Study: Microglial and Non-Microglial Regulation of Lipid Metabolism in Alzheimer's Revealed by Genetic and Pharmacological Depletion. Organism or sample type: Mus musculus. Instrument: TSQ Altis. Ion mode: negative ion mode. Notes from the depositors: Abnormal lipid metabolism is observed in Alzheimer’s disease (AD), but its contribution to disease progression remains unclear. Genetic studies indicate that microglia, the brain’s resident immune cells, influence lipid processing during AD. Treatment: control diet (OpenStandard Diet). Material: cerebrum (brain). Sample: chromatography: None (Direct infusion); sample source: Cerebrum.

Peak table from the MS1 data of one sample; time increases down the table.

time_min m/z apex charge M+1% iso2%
0.21 942.0 4.9e4 - - -
0.22 918.7 1.2e5 1 63 -
0.22 770.1 1.2e5 - - -
0.22 682.1 9.9e4 - - -
0.22 597.9 9.6e4 - - -
0.22 717.5 8.8e4 - - -
0.22 917.9 7.8e4 - - -
0.22 962.6 7.7e4 - - -
0.22 635.1 7.7e4 - - -
0.22 967.3 6.8e4 - - -
0.22 527.8 6.4e4 - - -
0.22 872.6 6.4e4 - - -
0.22 619.8 6.3e4 - - -
0.22 981.5 5.5e4 - - -
0.22 928.3 5.5e4 - - -
0.22 858.9 5.4e4 - - -
0.22 511.0 5.4e4 - - -
0.22 930.3 5.2e4 - - -
0.22 712.0 5.2e4 - - -
0.22 966.7 5.0e4 - - -
0.22 910.9 4.4e4 - - -
0.22 997.5 3.3e4 - - -
0.23 579.5 1.0e5 - - -
0.23 591.6 9.4e4 - - -
0.23 648.8 9.1e4 - - -
0.23 757.7 9.0e4 - - -
0.23 771.8 8.8e4 - - -
0.23 646.0 8.6e4 - - -
0.23 701.2 8.4e4 - - -
0.23 599.4 8.3e4 - - -
0.23 692.8 8.2e4 - - -
0.23 897.7 8.1e4 - - -
0.23 636.8 7.5e4 - - -
0.23 818.3 7.2e4 - - -
0.23 800.9 7.0e4 - - -
0.23 628.3 6.7e4 - - -
0.23 569.6 6.6e4 - - -
0.23 755.1 6.3e4 - - -
0.23 653.0 6.3e4 - - -
0.23 903.5 6.2e4 1 91 -
